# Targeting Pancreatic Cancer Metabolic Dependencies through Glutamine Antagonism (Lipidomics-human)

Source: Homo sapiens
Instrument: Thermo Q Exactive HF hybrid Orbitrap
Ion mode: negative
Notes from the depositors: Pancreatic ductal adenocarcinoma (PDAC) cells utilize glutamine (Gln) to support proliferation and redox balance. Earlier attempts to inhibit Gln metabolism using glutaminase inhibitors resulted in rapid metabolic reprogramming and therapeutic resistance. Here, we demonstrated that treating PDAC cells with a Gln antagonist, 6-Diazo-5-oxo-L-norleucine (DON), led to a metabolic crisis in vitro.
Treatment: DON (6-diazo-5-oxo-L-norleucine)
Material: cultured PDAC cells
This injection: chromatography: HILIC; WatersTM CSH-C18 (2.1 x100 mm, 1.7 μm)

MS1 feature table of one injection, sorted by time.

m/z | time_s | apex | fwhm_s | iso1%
455.2542 | 145 | 4.3e4 | 9 | -
159.0663 | 146 | 1.2e5 | 13 | -
381.2449 | 146 | 1.1e5 | 13 | -
198.0776 | 146 | 8.3e4 | 34 | -
538.5183 | 146 | 7.9e4 | 9 | -
107.0548 | 146 | 6.7e4 | 23 | -
121.4755 | 146 | 5.9e4 | 18 | -
237.0886 | 146 | 5.6e4 | 9 | -
121.5285 | 146 | 5.5e4 | 25 | -
210.0776 | 146 | 5.3e4 | 33 | -
211.0726 | 146 | 5.1e4 | 18 | -
804.5729 | 146 | 4.9e4 | 18 | 49
117.0191 | 146 | 4.8e4 | 9 | -
370.2771 | 146 | 4.4e4 | 14 | -
187.0615 | 146 | 3.9e4 | 9 | -
473.2807 | 146 | 3.5e4 | 9 | -
77.7513 | 146 | 2.8e4 | 28 | -
723.5133 | 146 | 2.7e4 | 10 | -
646.6117 | 148 | 1.2e5 | 18 | -
748.5210 | 148 | 9.4e4 | 22 | 46
239.1644 | 148 | 8.9e4 | 14 | -
77.7231 | 148 | 8.2e4 | 21 | -
183.0075 | 148 | 7.1e4 | 20 | -
786.5261 | 148 | 6.9e4 | 27 | 48
77.7740 | 148 | 6.7e4 | 20 | -
121.5196 | 148 | 6.6e4 | 20 | -
844.5669 | 148 | 6.3e4 | 23 | 45
233.1538 | 148 | 5.8e4 | 34 | -
121.4294 | 148 | 5.6e4 | 16 | -
717.5239 | 148 | 5.5e4 | 30 | -
379.7513 | 148 | 5.4e4 | 14 | -
393.3724 | 148 | 5.3e4 | 19 | -
421.2251 | 148 | 5.2e4 | 16 | -
379.2625 | 148 | 5.1e4 | 9 | -
253.0887 | 148 | 5.0e4 | 9 | -
77.7625 | 148 | 4.9e4 | 20 | -
776.5454 | 148 | 3.8e4 | 20 | -
77.7649 | 148 | 3.7e4 | 18 | -
686.4741 | 148 | 3.7e4 | 32 | -
121.4068 | 148 | 3.1e4 | 21 | -
77.8024 | 148 | 3.1e4 | 13 | -
215.9395 | 148 | 3.1e4 | 20 | -
648.6280 | 148 | 2.8e4 | 31 | -
114.0547 | 148 | 2.5e4 | 14 | -
106.0195 | 150 | 1.0e5 | 18 | -
688.4902 | 150 | 9.7e4 | 25 | -
715.5089 | 150 | 9.0e4 | 23 | -
534.4870 | 150 | 8.3e4 | 13 | -
77.7666 | 150 | 8.0e4 | 18 | -
213.0886 | 150 | 7.6e4 | 24 | -
752.5418 | 150 | 7.3e4 | 23 | 69
791.5242 | 150 | 7.2e4 | 26 | -
732.4799 | 150 | 6.6e4 | 18 | -
671.4631 | 150 | 6.4e4 | 25 | 63
329.2478 | 150 | 6.0e4 | 18 | -
121.5058 | 150 | 5.8e4 | 20 | -
807.5914 | 150 | 5.2e4 | 30 | -
77.7733 | 150 | 5.2e4 | 28 | -
108.0187 | 150 | 5.0e4 | 18 | -
138.0659 | 150 | 4.9e4 | 23 | -
77.7567 | 150 | 4.6e4 | 23 | -
77.7618 | 150 | 4.1e4 | 25 | -
77.7766 | 150 | 3.9e4 | 21 | -
407.2938 | 150 | 3.9e4 | 18 | -
431.1382 | 150 | 3.7e4 | 16 | -
77.7484 | 150 | 3.7e4 | 11 | -
77.7715 | 150 | 3.7e4 | 21 | -
121.5338 | 150 | 3.7e4 | 18 | -
77.7353 | 150 | 3.6e4 | 11 | -
250.1442 | 150 | 3.6e4 | 16 | -
77.7657 | 150 | 3.4e4 | 29 | -
77.7851 | 150 | 3.4e4 | 23 | -
77.7235 | 150 | 2.8e4 | 21 | -
307.2638 | 150 | 2.8e4 | 18 | -
874.6129 | 150 | 2.6e4 | 21 | -
121.5314 | 150 | 2.4e4 | 16 | -
121.5154 | 152 | 1.1e5 | 9 | -
77.7442 | 152 | 1.0e5 | 14 | -
239.0731 | 152 | 1.0e5 | 11 | -
395.2943 | 152 | 9.8e4 | 18 | 38
354.2164 | 152 | 9.4e4 | 12 | -
644.5958 | 152 | 9.1e4 | 18 | 53
165.9779 | 152 | 8.7e4 | 20 | -
281.1614 | 152 | 8.4e4 | 16 | -
364.3576 | 152 | 6.8e4 | 13 | -
331.2623 | 152 | 6.6e4 | 9 | -
326.5792 | 152 | 6.5e4 | 21 | -
312.4744 | 152 | 6.5e4 | 18 | -
323.7971 | 152 | 6.4e4 | 21 | -
423.3586 | 152 | 6.3e4 | 11 | -
392.7592 | 152 | 5.9e4 | 13 | -
780.5725 | 152 | 5.8e4 | 24 | 67
225.0574 | 152 | 5.8e4 | 14 | -
355.2266 | 152 | 5.6e4 | 9 | -
239.1392 | 152 | 5.5e4 | 36 | -
121.5274 | 152 | 5.3e4 | 21 | -
376.3208 | 152 | 5.1e4 | 16 | -
451.3889 | 152 | 4.5e4 | 16 | -
93.4911 | 152 | 4.4e4 | 18 | -
758.4946 | 152 | 4.2e4 | 26 | -
325.3962 | 152 | 4.2e4 | 9 | -
77.7499 | 152 | 4.2e4 | 23 | -
698.5544 | 152 | 4.1e4 | 23 | -
77.7423 | 152 | 4.0e4 | 20 | -
211.0418 | 152 | 3.9e4 | 14 | -
77.7747 | 152 | 3.8e4 | 21 | -
378.7432 | 152 | 3.8e4 | 12 | -
77.7120 | 152 | 3.7e4 | 12 | -
155.9868 | 152 | 3.6e4 | 14 | -
393.2784 | 152 | 3.6e4 | 20 | -
730.5361 | 152 | 3.5e4 | 25 | -
77.7770 | 152 | 3.2e4 | 20 | -
174.0776 | 152 | 3.0e4 | 16 | -
184.0181 | 152 | 2.6e4 | 13 | -
216.0425 | 152 | 2.6e4 | 20 | -
283.1800 | 154 | 1.1e5 | 12 | -
77.7796 | 154 | 9.3e4 | 28 | -
319.1910 | 154 | 8.0e4 | 12 | -
486.1529 | 154 | 7.8e4 | 15 | -
283.1094 | 154 | 7.6e4 | 11 | -
309.8701 | 154 | 7.4e4 | 18 | -
77.7221 | 154 | 7.3e4 | 16 | -
699.4936 | 154 | 7.3e4 | 16 | 45
279.3164 | 154 | 7.2e4 | 18 | -
79.9556 | 154 | 6.9e4 | 16 | -
485.9672 | 154 | 6.5e4 | 14 | -
647.6151 | 154 | 6.5e4 | 20 | -
722.5096 | 154 | 6.3e4 | 25 | -
77.7734 | 154 | 6.2e4 | 11 | -
77.7902 | 154 | 5.7e4 | 11 | -
121.4279 | 154 | 5.7e4 | 14 | -
673.4782 | 154 | 5.4e4 | 21 | 50
485.7934 | 154 | 4.4e4 | 19 | -
121.4973 | 154 | 4.3e4 | 18 | -
509.2868 | 154 | 4.3e4 | 16 | -
121.5616 | 154 | 4.2e4 | 18 | -
121.4609 | 154 | 4.0e4 | 16 | -
121.5034 | 154 | 4.0e4 | 9 | -
77.7112 | 154 | 3.8e4 | 12 | -
215.9903 | 154 | 3.7e4 | 18 | -
609.0488 | 154 | 3.6e4 | 9 | -
740.5195 | 154 | 3.5e4 | 18 | -
91.0365 | 154 | 3.2e4 | 26 | -
108.0552 | 154 | 3.2e4 | 19 | -
105.2268 | 154 | 2.4e4 | 12 | -
77.7682 | 155 | 1.2e5 | 12 | -
716.5210 | 155 | 1.1e5 | 27 | -
806.5886 | 155 | 1.0e5 | 28 | -
121.4955 | 155 | 1.0e5 | 14 | -
281.3327 | 155 | 9.8e4 | 18 | -
790.5200 | 155 | 9.3e4 | 23 | -
239.2374 | 155 | 8.9e4 | 16 | -
77.7345 | 155 | 8.3e4 | 9 | -
267.2320 | 155 | 8.0e4 | 12 | -
121.4516 | 155 | 6.7e4 | 24 | -
162.0664 | 155 | 6.1e4 | 22 | -
419.2551 | 155 | 5.5e4 | 16 | -
173.0821 | 155 | 5.4e4 | 22 | -
79.9546 | 155 | 5.2e4 | 18 | -
128.0338 | 155 | 4.9e4 | 33 | -
107.0147 | 155 | 4.6e4 | 27 | -
299.1313 | 155 | 4.3e4 | 12 | -
86.9754 | 155 | 3.7e4 | 20 | -
401.3261 | 155 | 3.7e4 | 23 | -
269.1206 | 155 | 3.5e4 | 11 | -
84.0077 | 155 | 3.5e4 | 18 | -
355.1937 | 155 | 3.4e4 | 21 | -
121.4686 | 155 | 3.4e4 | 16 | -
326.4124 | 155 | 3.3e4 | 12 | -
291.1595 | 155 | 3.2e4 | 12 | -
77.7633 | 155 | 3.1e4 | 23 | -
307.1367 | 155 | 2.9e4 | 11 | -
121.5074 | 155 | 2.8e4 | 20 | -
121.4664 | 155 | 2.7e4 | 21 | -
78.9578 | 155 | 2.6e4 | 18 | -
806.5538 | 155 | 2.5e4 | 18 | -
114.9349 | 157 | 1.2e5 | 32 | -
223.0273 | 157 | 1.2e5 | 30 | -
299.2583 | 157 | 8.0e4 | 16 | -
779.5605 | 157 | 7.9e4 | 26 | -
341.1775 | 157 | 7.8e4 | 15 | -
700.5265 | 157 | 7.6e4 | 35 | 42
205.1589 | 157 | 6.9e4 | 25 | -
763.5584 | 157 | 6.7e4 | 21 | -
190.0724 | 157 | 6.1e4 | 40 | -
765.5076 | 157 | 6.0e4 | 28 | -
77.7471 | 157 | 5.8e4 | 12 | -
77.7566 | 157 | 5.7e4 | 12 | -
373.2948 | 157 | 5.7e4 | 27 | -
93.4924 | 157 | 5.4e4 | 18 | -
314.1213 | 157 | 4.7e4 | 16 | -
298.0620 | 157 | 4.3e4 | 11 | -
252.0994 | 157 | 3.9e4 | 36 | -
689.4928 | 157 | 3.5e4 | 32 | -
77.7894 | 157 | 3.0e4 | 16 | -
447.1329 | 159 | 1.1e5 | 16 | -
77.7784 | 159 | 1.1e5 | 16 | -
239.0588 | 159 | 1.0e5 | 26 | -
121.5377 | 159 | 9.5e4 | 14 | -
77.7337 | 159 | 9.4e4 | 16 | -
121.4934 | 159 | 9.0e4 | 23 | -
312.2897 | 159 | 8.6e4 | 22 | -
293.0852 | 159 | 7.7e4 | 12 | -
225.1852 | 159 | 7.3e4 | 14 | -
269.2111 | 159 | 7.3e4 | 17 | -
738.4888 | 159 | 6.8e4 | 14 | -
385.1649 | 159 | 6.7e4 | 19 | -
548.2173 | 159 | 6.5e4 | 14 | -
77.7327 | 159 | 5.9e4 | 21 | -
645.4474 | 159 | 5.8e4 | 25 | -
449.1493 | 159 | 5.3e4 | 14 | -
213.1851 | 159 | 5.3e4 | 16 | -
229.1799 | 159 | 4.4e4 | 9 | -
112.9842 | 159 | 4.0e4 | 35 | -
327.2328 | 159 | 3.9e4 | 14 | -
77.8017 | 159 | 3.2e4 | 21 | -
239.1282 | 159 | 3.2e4 | 12 | -
303.2681 | 159 | 2.7e4 | 14 | -
385.1772 | 161 | 1.2e5 | 14 | -
220.1459 | 161 | 1.1e5 | 12 | -
271.2272 | 161 | 9.3e4 | 18 | -
85.0282 | 161 | 7.3e4 | 14 | -
299.2945 | 161 | 6.9e4 | 7 | -
355.1669 | 161 | 6.8e4 | 16 | -
253.1589 | 161 | 6.7e4 | 14 | -
319.1543 | 161 | 6.7e4 | 15 | -
283.1695 | 161 | 6.6e4 | 20 | -
281.1645 | 161 | 6.1e4 | 23 | -
275.2015 | 161 | 5.8e4 | 16 | -
135.0438 | 161 | 4.7e4 | 21 | -
209.1536 | 161 | 4.3e4 | 16 | -
227.2627 | 161 | 3.9e4 | 9 | -
121.0281 | 161 | 3.8e4 | 33 | -
121.5140 | 161 | 3.7e4 | 23 | -
343.3210 | 161 | 3.6e4 | 11 | -
134.0456 | 161 | 3.5e4 | 29 | -
126.9035 | 161 | 3.1e4 | 23 | -
263.0735 | 161 | 3.1e4 | 11 | -
227.1395 | 161 | 3.0e4 | 10 | -
94.9958 | 161 | 2.9e4 | 30 | -
313.2382 | 161 | 2.2e4 | 19 | -
286.0900 | 163 | 9.4e4 | 18 | -
301.2163 | 163 | 5.6e4 | 23 | -
241.0714 | 163 | 5.4e4 | 12 | -
185.1535 | 163 | 5.2e4 | 15 | -
119.0484 | 163 | 4.8e4 | 16 | -
207.1383 | 163 | 3.9e4 | 13 | -
321.1699 | 163 | 3.8e4 | 9 | -
303.3287 | 163 | 2.1e4 | 14 | -
309.1698 | 164 | 1.0e5 | 12 | -
215.9698 | 164 | 8.1e4 | 11 | -
299.0254 | 164 | 4.9e4 | 13 | -
233.1901 | 164 | 4.2e4 | 21 | -
116.0242 | 164 | 3.5e4 | 37 | -
672.4948 | 164 | 3.3e4 | 35 | -
764.5614 | 164 | 3.2e4 | 27 | -
212.0932 | 164 | 3.0e4 | 18 | -
162.0772 | 164 | 2.9e4 | 20 | -
600.3216 | 164 | 2.4e4 | 18 | -
213.1490 | 164 | 2.4e4 | 18 | -
255.3035 | 166 | 6.4e4 | 15 | -
299.1075 | 166 | 6.0e4 | 13 | -
325.2859 | 166 | 5.7e4 | 10 | -
169.1222 | 166 | 5.1e4 | 15 | -
315.1956 | 166 | 2.9e4 | 18 | -
303.1374 | 166 | 2.8e4 | 8 | -
291.1229 | 166 | 2.5e4 | 10 | -
698.5106 | 166 | 2.1e4 | 17 | -
744.5514 | 166 | 2.1e4 | 10 | -
285.1119 | 166 | 2.1e4 | 13 | -
159.0667 | 168 | 9.9e4 | 18 | -
134.0348 | 168 | 6.1e4 | 20 | -
158.0460 | 168 | 3.8e4 | 8 | -
191.1070 | 168 | 3.0e4 | 18 | -
161.0822 | 168 | 2.8e4 | 22 | -
160.0508 | 168 | 2.6e4 | 9 | -
317.2113 | 168 | 2.5e4 | 14 | -
108.0554 | 168 | 2.3e4 | 22 | -
165.0775 | 168 | 2.2e4 | 14 | -
99.9243 | 168 | 2.1e4 | 11 | -
404.1850 | 168 | 2.0e4 | 20 | -
130.0397 | 170 | 1.1e5 | 11 | -
175.0615 | 170 | 6.3e4 | 10 | -
150.0666 | 170 | 5.8e4 | 11 | -
107.0152 | 170 | 5.8e4 | 17 | -
189.0775 | 170 | 5.5e4 | 29 | -
177.0775 | 170 | 5.3e4 | 9 | -
108.0383 | 170 | 5.0e4 | 32 | -
216.0883 | 170 | 4.9e4 | 18 | -
228.0880 | 170 | 4.0e4 | 13 | -
149.0454 | 170 | 3.8e4 | 42 | -
163.1113 | 170 | 3.6e4 | 14 | -
214.0727 | 170 | 3.3e4 | 13 | -
107.0235 | 170 | 3.2e4 | 39 | -
119.0602 | 170 | 3.1e4 | 31 | -
184.0620 | 170 | 3.0e4 | 11 | -
237.0883 | 170 | 2.9e4 | 17 | -
282.0978 | 170 | 2.7e4 | 10 | -
135.0660 | 170 | 2.7e4 | 10 | -
211.0746 | 170 | 2.7e4 | 6 | -
183.0667 | 170 | 2.6e4 | 17 | -
143.9144 | 170 | 2.3e4 | 14 | -
191.0931 | 170 | 2.3e4 | 30 | -
230.1039 | 170 | 2.2e4 | 13 | -
196.0245 | 170 | 2.1e4 | 11 | -
210.1060 | 170 | 2.0e4 | 18 | -
106.0599 | 171 | 8.9e4 | 11 | -
257.9666 | 171 | 5.1e4 | 17 | -
185.0823 | 171 | 4.8e4 | 14 | -
329.1891 | 171 | 4.8e4 | 13 | -
107.0553 | 171 | 4.6e4 | 20 | -
333.1965 | 171 | 4.5e4 | 10 | -
150.0989 | 171 | 3.9e4 | 14 | -
288.0535 | 171 | 3.6e4 | 8 | -
173.1175 | 171 | 3.3e4 | 11 | -
259.9625 | 171 | 3.1e4 | 11 | -
89.0132 | 171 | 3.1e4 | 28 | -
134.0708 | 171 | 2.6e4 | 9 | -
522.2823 | 172 | 1.1e5 | 23 | 29
597.3027 | 172 | 1.1e5 | 21 | 28
556.3234 | 172 | 1.0e5 | 18 | 23
582.3386 | 172 | 1.0e5 | 16 | 31
599.3180 | 172 | 7.3e4 | 23 | -
524.2976 | 172 | 4.8e4 | 28 | -
494.2509 | 172 | 4.3e4 | 12 | -
435.2505 | 172 | 4.2e4 | 22 | -
569.2717 | 172 | 4.2e4 | 17 | -
411.1584 | 172 | 3.9e4 | 14 | -
500.2769 | 172 | 3.6e4 | 17 | -
464.3131 | 172 | 3.6e4 | 22 | -
462.2974 | 172 | 3.5e4 | 17 | -
619.2858 | 172 | 3.2e4 | 18 | -
571.2865 | 172 | 3.0e4 | 14 | -
496.2664 | 172 | 2.8e4 | 19 | -
166.0399 | 172 | 2.7e4 | 10 | -
237.0795 | 172 | 2.7e4 | 15 | -
452.2770 | 175 | 6.7e4 | 20 | 28
480.3078 | 175 | 5.1e4 | 28 | 42
149.0088 | 175 | 3.2e4 | 9 | -
409.2346 | 175 | 3.0e4 | 23 | -
319.2268 | 175 | 2.8e4 | 24 | -
554.3081 | 176 | 3.1e4 | 20 | -
169.0977 | 176 | 2.4e4 | 13 | -
211.0756 | 177 | 8.7e4 | 18 | -
450.2613 | 177 | 6.4e4 | 19 | 22
163.1124 | 177 | 5.5e4 | 10 | -
227.1070 | 177 | 3.9e4 | 14 | -
542.3445 | 177 | 3.2e4 | 22 | -
163.0374 | 177 | 3.1e4 | 13 | -
437.2853 | 177 | 3.0e4 | 20 | -
141.1020 | 177 | 2.7e4 | 8 | -
329.2320 | 177 | 2.6e4 | 15 | -
167.1068 | 179 | 1.1e5 | 13 | -
198.0701 | 180 | 1.2e5 | 11 | -
105.0444 | 180 | 1.1e5 | 19 | -
106.0206 | 180 | 9.7e4 | 7 | -
211.1444 | 180 | 7.3e4 | 12 | -
195.0147 | 180 | 4.2e4 | 11 | -
144.0560 | 180 | 3.8e4 | 19 | -
108.0386 | 180 | 3.8e4 | 23 | -
198.0777 | 180 | 3.1e4 | 17 | -
94.9631 | 180 | 2.5e4 | 14 | -
438.2977 | 183 | 3.6e4 | 20 | -
121.4934 | 184 | 2.6e4 | 12 | -
528.2925 | 184 | 2.4e4 | 20 | -
175.0619 | 185 | 7.1e4 | 21 | -
188.0926 | 185 | 2.1e4 | 9 | -
162.0781 | 185 | 2.0e4 | 8 | -
187.0064 | 185 | 2.0e4 | 11 | -
106.0200 | 187 | 1.2e5 | 10 | -
225.0066 | 187 | 6.8e4 | 11 | -
164.9385 | 187 | 6.8e4 | 5 | -
93.0493 | 187 | 5.1e4 | 8 | -
107.0150 | 187 | 4.9e4 | 23 | -
200.0274 | 187 | 4.6e4 | 15 | -
198.0781 | 187 | 4.6e4 | 9 | -
200.1290 | 187 | 2.9e4 | 16 | -
183.0667 | 187 | 2.7e4 | 8 | -
237.1121 | 187 | 2.5e4 | 9 | -
158.0458 | 187 | 2.2e4 | 26 | -
157.0510 | 188 | 1.2e5 | 10 | -
159.0669 | 188 | 8.6e4 | 12 | -
165.0148 | 188 | 6.0e4 | 12 | -
121.5151 | 188 | 4.8e4 | 5 | -
121.4705 | 188 | 4.5e4 | 7 | -
129.0907 | 188 | 4.2e4 | 11 | -
121.4491 | 188 | 2.5e4 | 5 | -
149.0463 | 188 | 2.0e4 | 19 | -
93.0175 | 189 | 7.4e4 | 8 | -
147.0667 | 189 | 3.6e4 | 10 | -
182.0930 | 189 | 2.9e4 | 9 | -
146.0717 | 189 | 2.7e4 | 15 | -
110.0347 | 191 | 6.6e4 | 22 | -
121.5163 | 191 | 5.6e4 | 15 | -
246.1126 | 191 | 4.1e4 | 8 | -
172.0625 | 191 | 3.9e4 | 18 | -
121.4939 | 191 | 3.3e4 | 14 | -
171.1017 | 191 | 3.3e4 | 18 | -
77.7792 | 191 | 3.0e4 | 14 | -
187.0624 | 191 | 2.6e4 | 8 | -
